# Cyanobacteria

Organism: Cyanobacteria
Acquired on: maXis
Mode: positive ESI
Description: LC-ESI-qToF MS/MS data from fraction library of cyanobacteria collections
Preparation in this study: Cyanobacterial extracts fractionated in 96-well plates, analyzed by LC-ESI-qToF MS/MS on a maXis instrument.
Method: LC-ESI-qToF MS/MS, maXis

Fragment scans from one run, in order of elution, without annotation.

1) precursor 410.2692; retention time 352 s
185.0778 = 145
227.1246 = 109
269.1726 = 142
298.1759 = 273
310.1733 = 370
311.1778 = 204
338.2102 = 115
339.2079 = 105
350.2072 = 1000
351.2052 = 246
371.1573 = 90
392.2561 = 348
393.2602 = 100
410.2661 = 623

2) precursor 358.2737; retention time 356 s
95.0856 = 477
105.0373 = 472
122.0933 = 460
149.0951 = 551
179.1759 = 301
225.2301 = 381
243.0649 = 307
269.1089 = 369
271.1366 = 1000
272.1555 = 341
294.1793 = 324
356.1705 = 358
356.2813 = 511
358.2785 = 727

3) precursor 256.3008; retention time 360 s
109.9690 = 102
132.0873 = 91
133.0039 = 91
135.0546 = 86
139.0905 = 93
147.1232 = 116
174.0938 = 93
179.0580 = 89
186.0822 = 96
214.1179 = 1000
221.1354 = 93
247.1277 = 96
254.2036 = 98
256.2968 = 848

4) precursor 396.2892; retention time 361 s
109.1023 = 97
145.0999 = 61
198.0857 = 61
214.1202 = 61
309.2346 = 85
309.2775 = 75
317.1997 = 61
318.2141 = 64
321.2367 = 82
335.1644 = 62
363.2158 = 105
394.2229 = 75
394.2642 = 79
396.2865 = 1000

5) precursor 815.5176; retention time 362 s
150.1369 = 131
163.1117 = 120
219.1009 = 127
262.1489 = 120
276.1426 = 141
315.2299 = 189
385.1418 = 127
396.2807 = 161
407.1374 = 122
420.2826 = 187
422.0382 = 134
574.3665 = 122
675.0101 = 147
815.5112 = 1000

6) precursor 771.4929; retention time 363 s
275.1642 = 107
279.2101 = 137
282.1846 = 109
318.2102 = 109
325.2233 = 124
386.2436 = 107
387.3044 = 122
396.2845 = 609
406.2699 = 139
409.1756 = 111
410.2674 = 120
420.2858 = 225
421.2582 = 124
771.4827 = 1000

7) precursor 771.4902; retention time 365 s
109.0295 = 92
142.9738 = 90
373.1970 = 96
382.2018 = 89
386.3004 = 108
396.2850 = 122
413.2803 = 103
420.2913 = 151
434.2621 = 99
437.2312 = 104
471.1680 = 110
613.2730 = 110
767.5341 = 118
771.4851 = 1000

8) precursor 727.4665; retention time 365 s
121.0572 = 110
165.1309 = 119
198.1863 = 116
209.1335 = 114
220.7447 = 108
235.2068 = 110
290.1675 = 127
297.2143 = 108
329.2594 = 127
358.2669 = 252
363.3139 = 127
386.2397 = 108
386.3035 = 228
727.4597 = 1000

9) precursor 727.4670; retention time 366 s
130.0684 = 82
239.0504 = 82
322.1012 = 87
325.2128 = 90
333.2117 = 133
358.2782 = 82
361.2304 = 177
383.2302 = 102
386.3029 = 115
501.8736 = 87
553.3171 = 82
723.3825 = 113
725.4051 = 142
727.4592 = 1000

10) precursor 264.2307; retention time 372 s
95.0837 = 77
100.9992 = 74
145.1049 = 76
185.0332 = 79
193.1643 = 87
223.1649 = 90
227.0949 = 90
232.1436 = 106
234.1432 = 76
245.0518 = 88
249.1000 = 87
262.1369 = 90
262.2497 = 77
264.2284 = 1000

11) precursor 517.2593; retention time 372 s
119.9607 = 100
143.0836 = 118
193.7927 = 102
242.2464 = 167
319.2263 = 118
320.2323 = 106
334.1684 = 100
376.1954 = 102
415.1041 = 100
426.2358 = 124
427.2476 = 136
471.3205 = 100
486.2633 = 173
517.2540 = 1000

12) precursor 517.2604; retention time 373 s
129.0718 = 94
263.0524 = 100
267.2103 = 96
279.1178 = 96
302.2461 = 163
308.0348 = 104
319.2385 = 172
326.0970 = 111
438.1653 = 105
439.7123 = 100
474.2029 = 102
482.3075 = 111
486.2716 = 124
517.2563 = 1000

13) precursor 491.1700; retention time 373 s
121.0619 = 75
147.0776 = 72
213.1644 = 74
214.1179 = 244
253.1088 = 78
301.1394 = 1000
301.1812 = 106
301.2089 = 92
302.1433 = 366
303.1467 = 75
323.0992 = 94
489.2833 = 103
489.3243 = 95
491.1663 = 145

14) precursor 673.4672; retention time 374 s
191.0658 = 561
192.0693 = 76
235.1295 = 162
236.1300 = 81
257.1058 = 117
274.1890 = 91
337.2336 = 460
338.2373 = 98
341.2048 = 240
343.2180 = 101
359.2185 = 1000
360.2198 = 176
361.2328 = 145
362.2363 = 104

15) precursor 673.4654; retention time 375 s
235.1283 = 207
236.1325 = 216
239.0914 = 144
257.1095 = 256
334.1974 = 120
337.2311 = 542
338.2373 = 171
341.2085 = 103
343.2209 = 110
359.2169 = 668
360.2261 = 133
360.2404 = 126
361.2333 = 1000
362.2352 = 188

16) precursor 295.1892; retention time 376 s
109.1006 = 114
111.1117 = 100
121.1144 = 117
160.1320 = 221
161.1301 = 125
175.1066 = 102
215.1273 = 133
235.2067 = 148
261.2198 = 109
277.2190 = 102
279.2312 = 695
280.2335 = 153
293.2407 = 303
295.1863 = 1000

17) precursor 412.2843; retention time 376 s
185.0813 = 154
198.0868 = 120
235.1300 = 276
236.1275 = 71
240.1382 = 74
254.1481 = 90
297.2044 = 174
314.2095 = 73
326.2033 = 85
337.2336 = 1000
338.1962 = 124
354.2018 = 98
394.2650 = 82
412.2806 = 545

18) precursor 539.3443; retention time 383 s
105.0721 = 105
231.0956 = 78
251.1431 = 59
289.1458 = 1000
290.1534 = 378
291.1606 = 74
293.1457 = 72
299.9184 = 63
307.1574 = 518
308.1607 = 140
329.2099 = 66
521.2536 = 62
537.2791 = 66
539.3378 = 80

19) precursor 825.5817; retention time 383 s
185.0793 = 253
198.0881 = 117
212.1020 = 88
254.1479 = 69
268.1664 = 71
298.1750 = 76
309.2073 = 120
310.1765 = 96
390.2394 = 180
412.2810 = 1000
413.2841 = 277
434.2638 = 81
436.2812 = 983
437.2834 = 279

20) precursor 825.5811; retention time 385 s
185.0783 = 310
198.0865 = 112
199.0879 = 62
309.2022 = 136
310.1775 = 177
311.1781 = 69
390.2398 = 143
391.2455 = 117
394.2651 = 108
412.2794 = 1000
413.2832 = 169
418.2683 = 145
436.2804 = 993
437.2821 = 408

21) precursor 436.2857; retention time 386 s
185.0790 = 93
198.0857 = 98
309.2059 = 436
310.1761 = 820
310.2084 = 116
311.1801 = 151
326.2061 = 136
338.2080 = 95
350.2063 = 94
390.2388 = 535
391.2419 = 149
418.2702 = 360
419.2718 = 118
436.2806 = 1000

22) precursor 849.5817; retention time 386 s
185.0782 = 45
198.0876 = 80
212.1037 = 43
309.2036 = 126
310.1753 = 412
311.1799 = 51
350.2061 = 87
353.1988 = 42
390.2382 = 67
418.2738 = 95
436.2810 = 1000
437.2829 = 265
438.2877 = 66
461.2495 = 46

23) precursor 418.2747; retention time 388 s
97.1325 = 265
105.0710 = 276
125.0137 = 370
155.0692 = 332
157.1057 = 276
159.1179 = 276
207.0971 = 580
223.1472 = 304
294.1863 = 282
324.2359 = 309
337.2332 = 1000
339.2268 = 287
399.3088 = 282
418.2711 = 779

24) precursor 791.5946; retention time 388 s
198.0853 = 88
276.2298 = 87
298.1761 = 88
310.1768 = 902
311.1817 = 218
350.2049 = 369
378.2920 = 85
401.2315 = 207
402.2946 = 388
403.3022 = 162
412.2806 = 1000
413.2855 = 365
436.2826 = 451
437.2816 = 185

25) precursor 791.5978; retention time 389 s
275.2210 = 75
276.1909 = 51
310.1763 = 525
311.1782 = 153
350.2072 = 86
356.2543 = 61
394.2679 = 83
401.2327 = 165
402.2962 = 261
403.3008 = 110
412.2805 = 1000
413.2840 = 347
436.2795 = 197
437.2856 = 51

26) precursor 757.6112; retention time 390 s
178.1181 = 114
275.2187 = 144
276.1921 = 149
356.2541 = 303
360.2888 = 155
375.2470 = 124
378.2971 = 566
379.2968 = 291
384.2869 = 201
395.2785 = 111
401.2330 = 217
402.2966 = 1000
403.3026 = 215
412.2820 = 206

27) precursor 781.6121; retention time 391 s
206.1540 = 48
275.2188 = 140
276.1906 = 278
277.1937 = 42
314.2450 = 60
316.2253 = 125
356.2535 = 182
384.2863 = 119
394.2604 = 115
396.2735 = 40
401.2293 = 162
402.2349 = 60
402.2969 = 1000
403.2998 = 311

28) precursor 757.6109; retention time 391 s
264.1926 = 175
275.2208 = 155
276.1924 = 742
316.2252 = 159
356.2535 = 231
375.2480 = 268
378.2955 = 592
379.2509 = 177
379.2943 = 199
394.2744 = 157
401.2259 = 219
402.2973 = 1000
403.2261 = 298
403.2994 = 161

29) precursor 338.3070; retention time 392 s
187.1451 = 40
207.0975 = 50
210.1812 = 67
210.9668 = 35
212.1964 = 38
217.1605 = 31
224.1985 = 165
226.2128 = 103
228.1955 = 42
231.1373 = 31
240.1927 = 87
241.1958 = 42
304.1687 = 31
338.3027 = 1000

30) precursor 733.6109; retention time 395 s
136.0373 = 98
206.1556 = 75
215.2120 = 75
276.1909 = 571
277.1965 = 203
316.2179 = 119
322.3123 = 120
378.2968 = 1000
379.2997 = 295
382.2697 = 555
383.2648 = 197
384.2856 = 90
397.0802 = 77
402.2912 = 98

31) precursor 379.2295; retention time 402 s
105.0353 = 67
105.0658 = 49
122.0948 = 78
190.1718 = 33
201.1641 = 47
226.9569 = 33
236.9229 = 32
247.1673 = 46
264.1380 = 33
315.1131 = 45
315.2248 = 57
341.1505 = 40
377.2513 = 44
379.2260 = 1000

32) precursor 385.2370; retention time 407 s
107.0848 = 75
176.0901 = 55
192.1369 = 225
193.1356 = 62
217.0825 = 1000
218.0842 = 186
248.1978 = 64
263.1270 = 88
264.1930 = 75
304.2266 = 66
327.2357 = 55
351.2887 = 80
368.2220 = 57
368.2893 = 63

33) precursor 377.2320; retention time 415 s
135.1125 = 37
143.0882 = 40
184.1352 = 36
236.0747 = 37
248.1600 = 98
299.1992 = 81
309.2056 = 44
311.2568 = 59
335.2178 = 264
335.2713 = 38
336.2215 = 142
375.2404 = 65
375.3010 = 45
377.2278 = 1000

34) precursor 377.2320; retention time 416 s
105.0681 = 37
169.0984 = 38
209.9332 = 44
248.1615 = 126
259.2178 = 34
271.1676 = 40
277.2249 = 37
299.1982 = 88
300.1911 = 43
315.1579 = 42
331.2198 = 36
335.2157 = 70
375.2429 = 66
377.2265 = 1000

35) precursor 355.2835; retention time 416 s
121.1032 = 55
137.0579 = 44
137.1300 = 43
161.1298 = 38
249.1837 = 39
253.2411 = 56
273.0717 = 41
277.1734 = 171
278.1793 = 49
283.1551 = 46
303.0763 = 40
322.3033 = 109
353.1823 = 41
355.2786 = 1000

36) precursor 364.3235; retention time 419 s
156.1359 = 257
161.1333 = 187
170.1523 = 198
173.1393 = 163
192.0564 = 155
286.3056 = 225
320.2933 = 318
321.2361 = 206
336.3266 = 168
346.3079 = 1000
347.3116 = 203
362.2440 = 155
362.3046 = 166
364.3203 = 754

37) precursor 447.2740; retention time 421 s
184.0704 = 86
189.1218 = 84
191.1499 = 80
202.1655 = 86
229.0001 = 79
259.1732 = 108
291.0908 = 80
293.1556 = 89
372.2329 = 91
375.2111 = 91
391.3222 = 82
445.2333 = 87
445.2919 = 92
447.2718 = 1000

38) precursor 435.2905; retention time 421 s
121.0179 = 87
149.1313 = 81
150.1052 = 84
198.0857 = 87
223.0932 = 102
249.1845 = 109
291.1892 = 114
298.1693 = 154
310.1753 = 1000
311.1818 = 114
350.2070 = 86
395.2733 = 91
420.2849 = 141
432.2352 = 87

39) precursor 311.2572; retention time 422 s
122.0919 = 43
137.1317 = 23
185.0004 = 25
252.1501 = 23
265.2483 = 47
265.2774 = 28
266.2606 = 24
293.2462 = 24
301.0287 = 26
303.1735 = 22
309.1247 = 36
309.1828 = 130
309.2441 = 42
311.2535 = 1000

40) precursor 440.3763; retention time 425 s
122.0946 = 59
125.0914 = 59
131.0897 = 67
165.0980 = 72
211.1523 = 60
216.1620 = 59
234.1523 = 65
282.1183 = 58
294.3226 = 60
308.3356 = 66
327.1759 = 76
381.2537 = 74
408.6894 = 59
440.3699 = 1000

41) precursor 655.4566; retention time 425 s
177.1193 = 92
297.1797 = 448
298.1866 = 142
298.6991 = 96
301.3641 = 92
311.2497 = 118
323.1526 = 101
332.6601 = 96
381.2592 = 1000
382.2627 = 201
401.2037 = 94
404.2430 = 136
407.2542 = 96
653.4192 = 146

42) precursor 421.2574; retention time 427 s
122.0969 = 202
137.0586 = 176
153.0500 = 180
280.1642 = 170
292.1624 = 174
309.1628 = 310
320.1930 = 375
321.1651 = 553
322.2167 = 166
361.1973 = 1000
403.2444 = 204
404.2486 = 291
404.2913 = 188
418.2832 = 211

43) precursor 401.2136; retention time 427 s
155.0815 = 176
175.1461 = 193
213.1120 = 169
214.1147 = 223
232.1375 = 206
244.2081 = 196
276.1937 = 1000
290.1140 = 176
323.2047 = 166
333.7719 = 250
359.2391 = 220
398.3099 = 294
399.3004 = 392
401.2115 = 615

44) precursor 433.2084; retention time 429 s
105.0740 = 18
127.1456 = 20
157.1206 = 19
195.0610 = 19
200.1136 = 18
243.1022 = 40
261.1833 = 18
339.1997 = 35
340.1934 = 25
417.2675 = 24
418.7577 = 18
431.2566 = 29
431.3219 = 20
433.2036 = 1000

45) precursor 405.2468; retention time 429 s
141.0435 = 48
171.1158 = 48
183.9518 = 44
214.1193 = 215
215.0719 = 44
216.1299 = 48
277.2123 = 44
328.2281 = 46
328.2678 = 54
333.2231 = 50
341.2449 = 63
361.1202 = 49
403.2454 = 252
405.2430 = 1000

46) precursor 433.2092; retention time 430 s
195.0932 = 7
243.1004 = 6
321.2375 = 7
339.1960 = 16
430.1911 = 8
431.2256 = 15
433.2049 = 1000

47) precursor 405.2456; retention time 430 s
119.0881 = 68
135.0017 = 51
144.9443 = 58
145.0998 = 55
172.8595 = 54
214.1186 = 180
218.1566 = 51
221.0470 = 55
233.0816 = 55
243.2108 = 59
321.2324 = 52
402.2851 = 56
403.2398 = 127
405.2419 = 1000

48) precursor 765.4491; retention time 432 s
321.2389 = 72
355.2260 = 164
433.2040 = 1000
434.2065 = 189
435.2041 = 136

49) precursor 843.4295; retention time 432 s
151.1434 = 76
258.1843 = 67
260.1259 = 69
314.1638 = 76
355.2189 = 84
413.0707 = 64
423.2046 = 69
433.2043 = 1000
434.2103 = 247
435.2003 = 176
436.2063 = 102
533.1944 = 67
554.4138 = 63
841.3120 = 74

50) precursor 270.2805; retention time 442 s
102.0923 = 56
129.0898 = 53
153.0458 = 54
158.9622 = 54
181.0774 = 56
200.2001 = 297
201.2386 = 51
207.2144 = 52
229.9502 = 48
231.0229 = 53
233.2183 = 54
242.2525 = 53
253.2575 = 63
270.2766 = 1000

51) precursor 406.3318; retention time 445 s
151.0935 = 118
164.1017 = 112
166.0831 = 113
214.1177 = 445
215.1208 = 172
263.2207 = 239
292.2272 = 216
308.1685 = 120
322.1896 = 197
326.2449 = 185
332.2564 = 130
388.3195 = 145
389.3197 = 116
406.3279 = 1000

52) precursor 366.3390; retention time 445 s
184.2090 = 152
218.1536 = 86
235.1303 = 297
244.9334 = 89
247.7825 = 106
250.2165 = 136
252.2305 = 198
253.2272 = 136
254.2430 = 206
266.2480 = 120
268.2278 = 202
270.2426 = 188
280.2561 = 94
366.3350 = 1000

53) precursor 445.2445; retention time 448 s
105.0659 = 95
143.9182 = 56
243.1208 = 58
251.1206 = 61
267.2135 = 58
271.1713 = 61
341.1835 = 57
366.2253 = 64
384.3225 = 58
396.2995 = 62
409.3417 = 95
424.4137 = 67
427.2863 = 58
445.2387 = 1000

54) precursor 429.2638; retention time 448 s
115.0312 = 83
116.9023 = 79
210.1442 = 78
233.9119 = 78
248.1272 = 76
260.1594 = 92
283.2194 = 76
299.2947 = 85
301.1777 = 111
344.2611 = 75
384.2848 = 140
388.7874 = 91
426.3512 = 105
429.2597 = 1000

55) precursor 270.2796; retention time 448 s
100.8493 = 36
102.0883 = 32
158.1502 = 32
187.0829 = 34
200.1986 = 172
215.1187 = 32
222.1017 = 36
223.0995 = 38
229.2149 = 105
235.2135 = 36
243.0649 = 32
268.2603 = 32
268.3111 = 40
270.2776 = 1000

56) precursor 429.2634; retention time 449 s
147.0774 = 62
200.0318 = 52
206.1241 = 51
211.1031 = 54
245.1201 = 53
266.0597 = 50
288.1881 = 50
326.1650 = 52
333.1472 = 53
344.2537 = 97
349.2260 = 66
363.1387 = 58
367.2785 = 54
429.2600 = 1000

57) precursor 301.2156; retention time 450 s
109.0996 = 56
135.1171 = 33
145.1047 = 32
149.1340 = 44
181.1207 = 29
187.1406 = 39
189.1601 = 31
221.1540 = 57
227.0916 = 31
241.0641 = 32
267.2033 = 75
280.2393 = 33
283.2726 = 30
301.2118 = 1000

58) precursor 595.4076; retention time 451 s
301.1964 = 51
317.1765 = 1000
318.1800 = 199
335.1873 = 111

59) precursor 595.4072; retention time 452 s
143.0810 = 68
295.1627 = 74
300.2038 = 70
305.1754 = 94
317.1782 = 1000
318.1781 = 281
323.1912 = 70
335.1859 = 180
336.1950 = 99
366.1827 = 77
406.3376 = 70
459.1620 = 106
477.8451 = 73
592.3185 = 73

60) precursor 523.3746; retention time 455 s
200.0742 = 71
209.0348 = 82
217.1170 = 98
267.1679 = 77
273.1810 = 1000
274.1796 = 163
285.1843 = 76
323.1992 = 91
416.1915 = 74
455.2559 = 78
479.3961 = 74
520.4355 = 103
521.3177 = 95
523.3710 = 583
